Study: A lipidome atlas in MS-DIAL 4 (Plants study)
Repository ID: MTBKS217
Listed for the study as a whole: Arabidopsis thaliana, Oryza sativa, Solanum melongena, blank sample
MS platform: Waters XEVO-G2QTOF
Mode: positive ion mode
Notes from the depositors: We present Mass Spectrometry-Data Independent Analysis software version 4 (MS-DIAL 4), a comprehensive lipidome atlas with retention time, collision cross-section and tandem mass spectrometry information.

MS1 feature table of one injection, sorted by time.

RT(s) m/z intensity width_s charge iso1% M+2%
81 391.283 7.2e2 6 - - -
81 199.171 6.3e2 6 - - -
81 172.956 3.9e2 13 - - -
81 199.136 3.6e2 14 - - -
83 439.317 7.5e2 4 - - -
83 416.332 3.8e2 3 - - -
83 615.415 3.1e2 3 - - -
84 987.538 4.6e2 3 - - -
84 601.422 1.2e3 6 - - -
84 139.047 4.2e2 19 - - -
84 520.333 3.1e2 4 - - -
84 445.368 3.7e2 5 - - -
84 187.129 2.9e2 4 - - -
85 155.979 1.0e3 2 - - -
85 271.233 6.5e2 2 - - -
85 275.222 4.1e2 4 - - -
85 144.983 3.5e2 5 - - -
85 247.228 7.8e2 5 - - -
85 215.177 4.7e2 2 - - -
85 113.067 4.2e2 2 - - -
85 618.448 3.8e2 2 - - -
85 251.185 2.9e2 4 - - -
85 275.231 2.8e2 3 - - -
85 277.217 2.0e3 2 - - -
85 643.239 1.8e3 5 - - -
85 476.279 7.0e2 9 - - -
85 199.178 4.4e2 2 - - -
86 643.232 1.4e3 4 - - -
86 278.217 5.4e2 1 - - -
86 618.432 5.4e2 7 - - -
86 181.122 4.4e2 1 - - -
86 1045.303 4.3e2 1 - - -
86 155.972 3.2e2 3 - - -
86 172.963 3.0e2 2 - - -
86 234.061 4.8e2 2 - - -
86 391.291 7.3e2 3 - - -
86 642.235 7.3e2 3 - - -
86 645.234 6.9e2 3 - - -
86 482.395 2.7e2 3 - - -
86 601.419 1.1e3 1 - - -
86 459.384 4.8e2 8 - - -
86 518.330 4.3e2 1 - - -
87 644.240 9.2e2 3 - - -
87 618.422 8.3e2 8 - - -
87 602.430 3.7e2 2 - - -
87 139.043 2.7e2 3 - - -
88 1045.066 1.1e3 4 - - -
88 1045.813 7.8e2 2 - - -
88 378.173 7.6e2 2 - - -
88 810.493 3.3e2 2 - - -
88 195.121 3.1e2 5 - - -
88 418.245 2.9e2 2 - - -
88 391.281 9.3e2 9 - - -
88 601.431 7.8e2 5 - - -
88 643.256 6.7e2 2 - - -
88 378.167 6.6e2 6 - - -
88 279.232 6.2e2 4 - - -
88 812.539 4.6e2 4 - - -
88 391.258 5.4e2 1 - - -
88 228.200 4.8e2 4 - - -
88 261.245 4.6e2 2 - - -
88 118.089 4.0e2 8 - - -
88 1045.313 1.7e3 3 - - -
88 1044.817 5.5e2 3 - - -
88 379.156 4.7e2 3 - - -
88 617.410 3.9e2 8 - - -
88 135.118 2.7e2 3 - - -
89 215.180 1.6e3 5 - - -
89 415.320 1.4e3 7 1 37 -
89 307.224 1.0e3 4 - - -
89 181.125 6.2e2 4 - - -
90 383.260 1.0e3 4 - - -
90 275.261 5.0e2 3 - - -
90 600.410 4.8e2 4 - - -
90 1048.822 4.7e2 3 - - -
90 172.958 4.4e2 4 - - -
90 408.270 3.8e2 5 - - -
90 828.491 2.9e2 3 - - -
91 199.169 8.3e2 12 - - -
91 431.139 4.9e2 4 - - -
91 293.191 4.4e2 3 - - -
91 812.495 2.7e2 5 - - -
91 533.349 8.3e2 2 - - -
91 633.427 4.6e2 3 - - -
91 391.257 5.2e2 1 - - -
91 423.315 3.7e2 5 - - -
92 383.275 6.8e2 3 - - -
92 185.115 3.7e2 5 - - -
92 538.311 3.6e2 3 - - -
92 349.166 1.4e3 2 - - -
92 619.425 6.8e2 1 - - -
92 599.411 5.7e2 5 - - -
92 205.089 3.8e2 1 - - -
92 348.159 1.4e3 4 - - -
92 810.481 8.4e2 1 - - -
92 228.204 6.5e2 2 - - -
92 215.024 4.8e2 19 - - -
92 812.515 4.4e2 4 - - -
92 253.221 3.4e2 4 - - -
93 537.307 1.7e3 3 - - -
